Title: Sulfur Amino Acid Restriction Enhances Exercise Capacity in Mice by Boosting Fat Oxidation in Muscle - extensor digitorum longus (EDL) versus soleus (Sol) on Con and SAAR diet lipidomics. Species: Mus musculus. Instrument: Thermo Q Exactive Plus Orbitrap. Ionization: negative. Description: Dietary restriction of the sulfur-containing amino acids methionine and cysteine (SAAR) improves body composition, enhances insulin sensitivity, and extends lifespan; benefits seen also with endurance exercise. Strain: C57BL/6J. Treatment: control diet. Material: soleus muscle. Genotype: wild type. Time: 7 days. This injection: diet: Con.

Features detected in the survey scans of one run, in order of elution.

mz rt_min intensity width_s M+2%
394.296 7.31 1.7e5 7 -
323.169 7.31 1.7e5 28 -
431.338 7.31 1.4e5 6 -
343.249 7.33 1.1e6 21 -
277.145 7.33 8.0e5 11 -
454.317 7.33 6.3e5 10 -
329.270 7.33 4.2e5 14 -
457.317 7.33 3.7e5 57 -
513.343 7.33 2.9e5 47 -
235.098 7.33 2.7e5 14 -
419.243 7.33 2.5e5 17 -
617.356 7.33 1.8e5 15 -
373.214 7.33 1.8e5 21 -
705.407 7.33 1.4e5 7 -
597.364 7.33 1.3e5 26 -
279.164 7.36 1.2e6 18 -
343.192 7.36 4.5e5 13 -
379.108 7.36 3.1e5 8 -
539.359 7.36 2.1e5 51 -
701.332 7.36 2.1e5 11 -
381.106 7.36 2.1e5 8 -
361.203 7.36 1.7e5 40 -
557.370 7.36 1.5e5 65 -
426.295 7.36 1.5e5 33 -
368.253 7.36 1.3e5 19 -
345.207 7.38 1.1e6 11 -
357.265 7.38 8.5e5 14 -
427.307 7.38 6.8e5 35 -
403.153 7.38 4.0e5 8 -
485.278 7.38 3.5e5 15 -
324.226 7.38 3.5e5 19 -
263.129 7.38 3.3e5 26 -
525.343 7.38 2.4e5 67 -
407.244 7.38 1.8e5 26 -
567.354 7.38 1.6e5 18 -
418.230 7.38 1.5e5 13 -
219.139 7.38 1.5e5 15 -
523.327 7.38 1.5e5 39 -
361.215 7.38 1.4e5 6 -
597.401 7.38 1.3e5 57 -
205.160 7.38 1.3e5 10 -
373.202 7.38 1.3e5 8 -
413.291 7.40 1.0e6 22 -
397.226 7.40 8.0e5 11 -
343.213 7.40 6.6e5 74 -
441.252 7.40 4.8e5 13 -
305.176 7.40 4.0e5 28 -
481.317 7.40 3.2e5 44 -
245.095 7.40 2.6e5 10 -
489.249 7.40 2.2e5 13 -
494.030 7.40 2.2e5 17 -
343.285 7.40 1.6e5 13 -
239.202 7.40 1.5e5 14 -
569.370 7.40 1.4e5 42 -
267.233 7.40 1.3e5 29 -
581.370 7.40 1.3e5 15 -
430.317 7.43 9.8e5 10 -
386.328 7.43 4.6e5 8 -
393.172 7.43 3.1e5 17 -
370.296 7.43 3.1e5 8 -
512.319 7.43 2.7e5 8 -
415.307 7.43 2.2e5 22 -
407.280 7.43 2.1e5 44 -
437.291 7.43 2.1e5 61 -
326.307 7.43 2.0e5 8 -
234.126 7.43 1.9e5 7 -
293.162 7.43 1.9e5 8 -
451.307 7.43 1.9e5 53 -
500.077 7.43 1.7e5 15 -
433.237 7.43 1.4e5 17 -
287.202 7.43 1.4e5 15 -
350.242 7.43 1.4e5 14 -
251.129 7.45 6.8e5 14 -
441.322 7.45 5.9e5 50 -
307.192 7.45 5.6e5 74 -
527.359 7.45 2.6e5 63 -
492.033 7.45 2.3e5 18 -
313.079 7.45 1.5e5 8 -
515.359 7.45 1.4e5 32 -
498.343 7.47 6.4e5 10 -
409.296 7.47 6.3e5 25 -
337.166 7.47 3.7e5 13 -
761.393 7.47 2.4e5 14 -
313.174 7.47 2.4e5 14 -
391.285 7.47 2.1e5 17 -
509.348 7.47 2.0e5 63 -
583.385 7.47 1.6e5 42 -
503.230 7.47 1.5e5 8 -
223.170 7.47 1.4e5 11 -
221.118 7.47 1.3e5 25 -
254.148 7.47 1.3e5 8 -
329.176 7.50 8.4e5 21 -
232.111 7.52 6.3e5 8 -
233.119 7.52 4.0e5 13 -
273.150 7.52 3.8e5 11 -
341.212 7.52 3.4e5 13 -
283.171 7.52 2.3e5 13 -
347.223 7.52 2.2e5 75 -
205.123 7.52 1.9e5 14 -
451.270 7.52 1.7e5 50 -
